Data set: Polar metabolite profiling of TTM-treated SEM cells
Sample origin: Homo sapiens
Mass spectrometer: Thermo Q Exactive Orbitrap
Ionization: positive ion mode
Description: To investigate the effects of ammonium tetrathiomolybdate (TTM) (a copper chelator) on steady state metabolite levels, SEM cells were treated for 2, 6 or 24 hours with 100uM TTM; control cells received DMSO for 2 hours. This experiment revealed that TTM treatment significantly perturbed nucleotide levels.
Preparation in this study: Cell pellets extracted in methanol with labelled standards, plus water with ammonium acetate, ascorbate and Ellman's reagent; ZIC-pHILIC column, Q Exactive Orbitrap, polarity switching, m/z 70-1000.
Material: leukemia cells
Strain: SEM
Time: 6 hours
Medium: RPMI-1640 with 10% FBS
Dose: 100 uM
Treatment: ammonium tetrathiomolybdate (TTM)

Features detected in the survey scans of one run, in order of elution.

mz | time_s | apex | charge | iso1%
352.068 | 657 | 1.3e5 | - | -
331.003 | 657 | 1.2e5 | - | -
498.148 | 657 | 1.1e5 | - | -
291.131 | 658 | 9.9e5 | - | -
306.083 | 658 | 7.7e5 | - | -
252.072 | 658 | 6.9e5 | - | -
356.120 | 658 | 3.9e5 | - | -
426.126 | 658 | 3.0e5 | - | -
468.137 | 658 | 2.2e5 | - | -
432.115 | 658 | 2.1e5 | - | -
442.065 | 658 | 2.1e5 | - | -
344.110 | 658 | 1.5e5 | - | -
407.130 | 658 | 1.4e5 | - | -
456.137 | 658 | 1.4e5 | - | -
260.198 | 659 | 2.3e5 | - | -
301.067 | 659 | 2.1e5 | - | -
349.089 | 659 | 1.5e5 | - | -
267.072 | 659 | 1.4e5 | - | -
369.102 | 659 | 1.3e5 | - | -
354.104 | 660 | 4.8e5 | - | -
362.109 | 660 | 4.3e5 | - | -
388.089 | 660 | 4.2e5 | - | -
321.094 | 660 | 2.9e5 | - | -
268.067 | 660 | 1.5e5 | - | -
282.062 | 660 | 1.2e5 | - | -
297.193 | 660 | 1.2e5 | - | -
164.007 | 660 | 1.2e5 | - | -
289.055 | 661 | 6.3e5 | - | -
348.093 | 661 | 5.0e5 | - | -
299.038 | 661 | 3.3e5 | - | -
358.078 | 661 | 2.7e5 | - | -
370.078 | 661 | 1.6e5 | - | -
377.120 | 661 | 1.3e5 | - | -
429.115 | 661 | 1.1e5 | - | -
400.147 | 661 | 9.5e4 | - | -
328.088 | 663 | 2.8e5 | - | -
442.121 | 663 | 2.1e5 | - | -
364.067 | 663 | 1.6e5 | - | -
353.119 | 663 | 1.4e5 | - | -
173.056 | 663 | 1.2e5 | - | -
476.105 | 663 | 9.8e4 | - | -
352.088 | 664 | 5.5e5 | - | -
396.115 | 664 | 5.2e5 | - | -
255.062 | 664 | 3.8e5 | - | -
292.067 | 664 | 3.4e5 | - | -
303.048 | 664 | 3.0e5 | - | -
466.121 | 664 | 2.2e5 | - | -
454.121 | 664 | 2.2e5 | - | -
382.147 | 664 | 2.1e5 | - | -
333.094 | 664 | 2.1e5 | - | -
392.083 | 664 | 2.0e5 | - | -
744.085 | 664 | 1.7e5 | - | -
363.104 | 664 | 1.5e5 | - | -
478.121 | 664 | 1.5e5 | - | -
472.131 | 664 | 1.4e5 | - | -
372.114 | 664 | 1.4e5 | - | -
416.120 | 664 | 1.3e5 | - | -
389.120 | 664 | 1.3e5 | - | -
382.079 | 664 | 1.3e5 | - | -
379.135 | 664 | 1.2e5 | - | -
508.132 | 664 | 1.2e5 | - | -
334.078 | 665 | 5.2e5 | - | -
617.951 | 665 | 3.9e5 | - | -
618.076 | 665 | 3.8e5 | - | -
277.067 | 665 | 3.8e5 | - | -
286.056 | 665 | 3.7e5 | - | -
316.067 | 665 | 3.5e5 | - | -
424.110 | 665 | 3.4e5 | - | -
249.072 | 665 | 3.4e5 | - | -
447.126 | 665 | 3.4e5 | - | -
617.825 | 665 | 3.2e5 | - | -
359.071 | 665 | 3.1e5 | - | -
188.056 | 665 | 2.7e5 | - | -
436.110 | 665 | 2.7e5 | - | -
706.085 | 665 | 2.5e5 | - | -
319.114 | 665 | 2.3e5 | - | -
247.057 | 665 | 2.0e5 | - | -
374.072 | 665 | 1.9e5 | - | -
414.104 | 665 | 1.7e5 | - | -
298.057 | 665 | 1.5e5 | - | -
446.094 | 665 | 1.5e5 | - | -
336.130 | 665 | 1.5e5 | - | -
235.093 | 665 | 1.4e5 | - | -
141.066 | 665 | 1.4e5 | - | -
295.212 | 665 | 1.4e5 | - | -
490.120 | 665 | 1.4e5 | - | -
401.071 | 665 | 1.3e5 | - | -
134.045 | 665 | 1.2e5 | - | -
240.051 | 666 | 1.5e5 | - | -
170.082 | 666 | 1.3e5 | - | -
205.083 | 667 | 1.6e5 | - | -
407.083 | 667 | 1.2e5 | - | -
427.098 | 667 | 1.0e5 | - | -
283.057 | 669 | 2.3e5 | - | -
419.082 | 669 | 1.7e5 | - | -
363.124 | 669 | 1.4e5 | - | -
110.072 | 669 | 1.2e5 | - | -
387.054 | 671 | 1.5e5 | - | -
300.093 | 671 | 1.0e5 | - | -
333.044 | 672 | 3.2e5 | - | -
414.126 | 672 | 2.5e5 | - | -
375.116 | 672 | 2.2e5 | - | -
379.088 | 672 | 1.8e5 | - | -
271.045 | 672 | 1.5e5 | - | -
458.094 | 672 | 1.2e5 | - | -
376.125 | 672 | 1.1e5 | - | -
412.146 | 672 | 1.1e5 | - | -
139.087 | 673 | 9.4e5 | - | -
350.157 | 673 | 9.0e5 | 1 | 13
277.104 | 673 | 8.9e5 | 1 | 12
362.120 | 673 | 8.0e5 | - | -
327.081 | 673 | 5.1e5 | - | -
381.044 | 673 | 4.4e5 | - | -
409.098 | 673 | 2.2e5 | - | -
325.077 | 673 | 2.0e5 | - | -
484.132 | 673 | 1.5e5 | - | -
294.055 | 673 | 1.4e5 | - | -
389.072 | 673 | 1.3e5 | - | -
390.104 | 674 | 4.1e5 | - | -
346.078 | 674 | 3.1e5 | - | -
329.049 | 674 | 2.3e5 | - | -
448.110 | 674 | 2.1e5 | - | -
362.072 | 674 | 1.8e5 | - | -
404.027 | 674 | 1.8e5 | - | -
706.228 | 674 | 1.6e5 | - | -
181.098 | 674 | 1.6e5 | - | -
359.060 | 674 | 1.5e5 | - | -
347.060 | 674 | 1.5e5 | - | -
261.061 | 674 | 1.4e5 | - | -
447.077 | 674 | 1.4e5 | - | -
86.060 | 674 | 1.1e5 | - | -
157.134 | 674 | 1.0e5 | - | -
498.148 | 674 | 9.2e4 | - | -
363.152 | 675 | 4.1e5 | - | -
243.051 | 675 | 3.2e5 | - | -
382.099 | 675 | 3.1e5 | - | -
342.104 | 675 | 2.9e5 | - | -
332.062 | 675 | 2.3e5 | - | -
267.062 | 675 | 2.1e5 | - | -
331.078 | 675 | 1.5e5 | - | -
484.278 | 675 | 1.4e5 | - | -
159.150 | 675 | 1.3e5 | - | -
367.135 | 675 | 1.2e5 | - | -
472.110 | 675 | 1.1e5 | - | -
98.097 | 675 | 1.1e5 | - | -
95.061 | 675 | 1.0e5 | - | -
390.066 | 675 | 9.8e4 | - | -
242.642 | 676 | 6.9e5 | 2 | 27
166.098 | 676 | 1.0e5 | - | -
152.035 | 676 | 9.6e4 | - | -
363.054 | 678 | 1.0e5 | - | -
217.046 | 679 | 1.6e5 | - | -
273.072 | 679 | 1.5e5 | - | -
213.051 | 679 | 1.4e5 | - | -
245.114 | 679 | 1.3e5 | - | -
356.062 | 679 | 1.2e5 | - | -
379.099 | 679 | 1.2e5 | - | -
290.088 | 680 | 4.7e5 | - | -
418.099 | 680 | 2.6e5 | - | -
252.993 | 680 | 2.5e5 | - | -
393.115 | 680 | 1.7e5 | - | -
358.099 | 680 | 1.4e5 | - | -
421.109 | 680 | 1.0e5 | - | -
241.046 | 680 | 1.0e5 | - | -
538.142 | 680 | 9.5e4 | - | -
331.003 | 680 | 9.4e4 | - | -
412.089 | 680 | 9.3e4 | - | -
237.120 | 681 | 8.8e5 | - | -
288.072 | 681 | 7.9e5 | 1 | 13
411.125 | 681 | 6.1e5 | 1 | 19
365.111 | 681 | 5.6e5 | - | -
344.062 | 681 | 1.9e5 | - | -
181.046 | 681 | 1.8e5 | - | -
364.115 | 681 | 1.3e5 | - | -
259.057 | 681 | 1.1e5 | - | -
341.219 | 681 | 9.6e4 | - | -
199.181 | 681 | 9.4e4 | - | -
506.116 | 682 | 1.1e5 | - | -
174.040 | 682 | 1.1e5 | - | -
494.116 | 682 | 1.0e5 | - | -
367.097 | 682 | 9.5e4 | - | -
262.057 | 682 | 9.4e4 | - | -
520.132 | 682 | 9.4e4 | - | -
337.089 | 683 | 3.9e5 | - | -
361.089 | 683 | 2.3e5 | - | -
370.099 | 683 | 2.1e5 | - | -
404.141 | 683 | 1.3e5 | - | -
181.009 | 685 | 2.9e5 | - | -
289.067 | 685 | 2.5e5 | - | -
386.073 | 685 | 1.7e5 | - | -
452.105 | 685 | 1.5e5 | - | -
386.131 | 685 | 1.5e5 | - | -
410.094 | 685 | 1.3e5 | - | -
302.051 | 685 | 1.3e5 | - | -
417.115 | 685 | 1.2e5 | - | -
710.367 | 685 | 1.1e5 | - | -
145.986 | 685 | 1.1e5 | - | -
144.175 | 685 | 1.1e5 | - | -
482.116 | 685 | 1.1e5 | - | -
412.146 | 685 | 9.6e4 | - | -
387.055 | 685 | 9.0e4 | - | -
354.084 | 686 | 1.5e5 | - | -
317.110 | 686 | 1.2e5 | - | -
476.105 | 686 | 1.1e5 | - | -
123.081 | 686 | 9.7e4 | - | -
207.125 | 688 | 9.5e4 | - | -
364.088 | 690 | 4.3e5 | - | -
319.078 | 690 | 1.9e5 | - | -
404.083 | 690 | 1.6e5 | - | -
380.083 | 690 | 1.5e5 | - | -
211.020 | 690 | 1.3e5 | - | -
417.066 | 690 | 1.1e5 | - | -
349.089 | 690 | 9.6e4 | - | -
310.078 | 692 | 7.3e5 | 1 | 14
313.067 | 692 | 4.4e5 | - | -
243.062 | 692 | 2.8e5 | - | -
434.094 | 692 | 2.0e5 | - | -
174.998 | 692 | 1.7e5 | - | -
274.068 | 692 | 1.5e5 | - | -
210.101 | 692 | 1.2e5 | - | -
405.115 | 692 | 9.2e4 | - | -
325.055 | 692 | 9.1e4 | - | -
364.100 | 693 | 1.0e5 | - | -
280.067 | 694 | 3.3e5 | - | -
298.078 | 694 | 1.7e5 | - | -
303.033 | 694 | 1.5e5 | - | -
187.036 | 694 | 1.3e5 | - | -
361.077 | 694 | 1.0e5 | - | -
340.089 | 695 | 3.0e5 | - | -
465.035 | 695 | 1.7e5 | - | -
164.129 | 695 | 1.5e5 | - | -
228.976 | 695 | 1.2e5 | - | -
323.047 | 695 | 1.1e5 | - | -
238.039 | 695 | 1.1e5 | - | -
405.067 | 695 | 1.1e5 | - | -
348.057 | 695 | 1.0e5 | - | -
400.110 | 695 | 1.0e5 | - | -
403.099 | 695 | 9.5e4 | - | -
709.937 | 696 | 4.2e5 | - | -
443.053 | 696 | 3.3e5 | - | -
124.042 | 696 | 3.0e5 | - | -
197.023 | 696 | 2.2e5 | - | -
141.051 | 696 | 2.0e5 | - | -
200.041 | 696 | 1.6e5 | - | -
621.697 | 696 | 1.3e5 | - | -
274.042 | 696 | 1.2e5 | - | -
300.036 | 696 | 1.2e5 | - | -
710.511 | 696 | 1.2e5 | - | -
103.131 | 696 | 1.1e5 | - | -
236.052 | 697 | 2.7e5 | - | -
165.051 | 697 | 1.7e5 | - | -
828.093 | 697 | 1.3e5 | - | -
211.003 | 699 | 2.5e5 | - | -
710.223 | 699 | 2.5e5 | - | -
82.014 | 699 | 2.4e5 | - | -
375.056 | 699 | 1.9e5 | - | -
181.061 | 699 | 1.2e5 | - | -
331.067 | 699 | 1.1e5 | - | -
318.046 | 700 | 4.2e5 | - | -
613.161 | 700 | 3.0e5 | 1 | 33
251.116 | 700 | 1.7e5 | - | -
243.135 | 700 | 1.7e5 | - | -
619.168 | 700 | 1.5e5 | - | -
182.078 | 700 | 1.1e5 | - | -
590.091 | 700 | 1.1e5 | - | -
315.068 | 700 | 1.0e5 | - | -
307.078 | 701 | 4.8e5 | - | -
240.072 | 701 | 3.5e5 | - | -
245.027 | 701 | 3.4e5 | - | -
203.151 | 701 | 3.2e5 | - | -
213.036 | 701 | 3.1e5 | - | -
709.794 | 701 | 2.1e5 | - | -
314.051 | 701 | 1.7e5 | - | -
621.571 | 701 | 1.5e5 | - | -
156.991 | 701 | 1.5e5 | - | -
87.092 | 701 | 1.2e5 | - | -
383.130 | 701 | 9.2e4 | - | -
621.321 | 702 | 2.1e5 | - | -
223.045 | 702 | 1.8e5 | - | -
454.099 | 702 | 1.4e5 | - | -
190.035 | 702 | 1.2e5 | - | -
253.104 | 702 | 1.2e5 | - | -
289.104 | 702 | 1.1e5 | - | -
486.982 | 702 | 9.5e4 | - | -
716.985 | 703 | 1.8e5 | - | -
147.092 | 703 | 9.2e4 | - | -
211.108 | 704 | 6.0e5 | - | -
216.051 | 704 | 4.6e5 | - | -
506.945 | 704 | 4.3e5 | 1 | 27
621.446 | 704 | 2.0e5 | - | -
710.366 | 704 | 1.9e5 | - | -
828.260 | 704 | 1.2e5 | - | -
122.082 | 704 | 1.1e5 | - | -
345.046 | 704 | 9.3e4 | - | -
547.974 | 706 | 4.0e5 | 1 | 25
530.036 | 706 | 1.0e5 | - | -
506.961 | 708 | 3.0e5 | - | -
523.974 | 708 | 2.1e5 | - | -
503.008 | 708 | 2.0e5 | - | -
263.088 | 709 | 2.7e5 | - | -
343.067 | 709 | 1.3e5 | - | -
282.119 | 709 | 9.7e4 | - | -
245.077 | 710 | 1.3e5 | - | -
709.651 | 710 | 1.2e5 | - | -
827.925 | 710 | 1.0e5 | - | -
216.020 | 710 | 9.5e4 | - | -
249.072 | 711 | 3.4e5 | - | -
229.032 | 711 | 9.7e4 | - | -
144.066 | 713 | 5.6e5 | - | -
444.033 | 713 | 4.4e5 | - | -
193.035 | 713 | 3.1e5 | - | -
290.051 | 713 | 2.9e5 | - | -
175.024 | 713 | 2.1e5 | - | -
621.196 | 713 | 1.3e5 | - | -
391.088 | 713 | 1.3e5 | - | -
561.971 | 713 | 9.3e4 | - | -
210.062 | 714 | 9.3e5 | - | -
207.109 | 714 | 5.9e5 | - | -
257.092 | 714 | 4.0e5 | - | -
394.099 | 714 | 3.4e5 | - | -
710.080 | 714 | 2.9e5 | - | -
375.104 | 714 | 2.7e5 | - | -
230.991 | 714 | 1.8e5 | - | -
147.029 | 714 | 1.0e5 | - | -
112.095 | 714 | 1.0e5 | - | -
322.078 | 715 | 7.7e5 | 1 | 13
126.055 | 715 | 5.3e5 | - | -
289.115 | 715 | 1.1e5 | - | -
213.088 | 716 | 8.1e5 | - | -
200.112 | 716 | 4.9e5 | - | -
271.057 | 716 | 3.6e5 | - | -
320.062 | 716 | 1.9e5 | - | -
295.086 | 716 | 1.1e5 | - | -
325.097 | 716 | 9.3e4 | - | -
215.081 | 717 | 8.5e5 | - | -
142.939 | 719 | 1.1e5 | - | -
365.120 | 720 | 1.3e5 | - | -
265.076 | 720 | 1.2e5 | - | -
185.165 | 720 | 9.1e4 | - | -
334.114 | 721 | 1.7e5 | - | -
292.983 | 721 | 1.1e5 | - | -
271.046 | 721 | 1.0e5 | - | -
505.977 | 721 | 9.8e4 | - | -
139.018 | 722 | 2.9e5 | - | -
356.083 | 722 | 1.9e5 | - | -
310.010 | 722 | 1.7e5 | - | -
97.992 | 722 | 1.3e5 | - | -
95.061 | 723 | 2.5e5 | - | -
505.961 | 726 | 2.9e5 | - | -
206.067 | 726 | 2.0e5 | - | -
484.997 | 726 | 1.7e5 | - | -
269.062 | 726 | 1.7e5 | - | -
261.001 | 726 | 1.2e5 | - | -
285.040 | 726 | 1.1e5 | - | -
240.072 | 727 | 3.6e5 | - | -
322.994 | 727 | 3.1e5 | - | -
350.073 | 727 | 3.1e5 | - | -
368.083 | 727 | 2.7e5 | - | -
205.035 | 727 | 1.7e5 | - | -
360.056 | 727 | 9.3e4 | - | -
245.027 | 728 | 6.5e5 | - | -
331.078 | 728 | 3.2e5 | - | -
390.066 | 729 | 1.3e5 | - | -
297.057 | 729 | 1.1e5 | - | -
112.051 | 729 | 9.8e4 | - | -
125.071 | 730 | 7.8e5 | - | -
341.004 | 731 | 1.8e5 | - | -
606.087 | 733 | 1.5e5 | - | -
256.031 | 735 | 1.3e5 | - | -
286.250 | 736 | 1.1e5 | - | -
400.146 | 737 | 1.3e5 | - | -
301.067 | 737 | 1.1e5 | - | -
372.115 | 737 | 1.1e5 | - | -
115.039 | 737 | 9.6e4 | - | -
210.101 | 739 | 1.3e5 | - | -
208.046 | 742 | 5.0e5 | - | -
377.071 | 742 | 2.1e5 | - | -
422.094 | 742 | 1.6e5 | - | -
347.060 | 742 | 1.4e5 | - | -
306.094 | 743 | 1.9e5 | - | -
200.104 | 743 | 1.1e5 | - | -
338.073 | 744 | 1.4e5 | - | -
145.986 | 744 | 1.1e5 | - | -
343.028 | 747 | 1.3e5 | - | -
189.160 | 749 | 2.2e5 | - | -
170.093 | 749 | 1.3e5 | - | -
354.068 | 749 | 1.1e5 | - | -
241.119 | 750 | 2.4e5 | - | -
424.103 | 750 | 2.1e5 | - | -
395.094 | 750 | 1.3e5 | - | -
440.105 | 750 | 1.3e5 | - | -
181.034 | 750 | 1.1e5 | - | -
243.966 | 750 | 9.6e4 | - | -
179.036 | 753 | 2.0e5 | - | -
188.176 | 754 | 5.7e5 | 1 | 12
369.251 | 754 | 1.9e5 | - | -
336.057 | 754 | 1.3e5 | - | -
397.090 | 754 | 1.2e5 | - | -
212.213 | 755 | 4.8e5 | - | -
341.049 | 755 | 2.2e5 | - | -
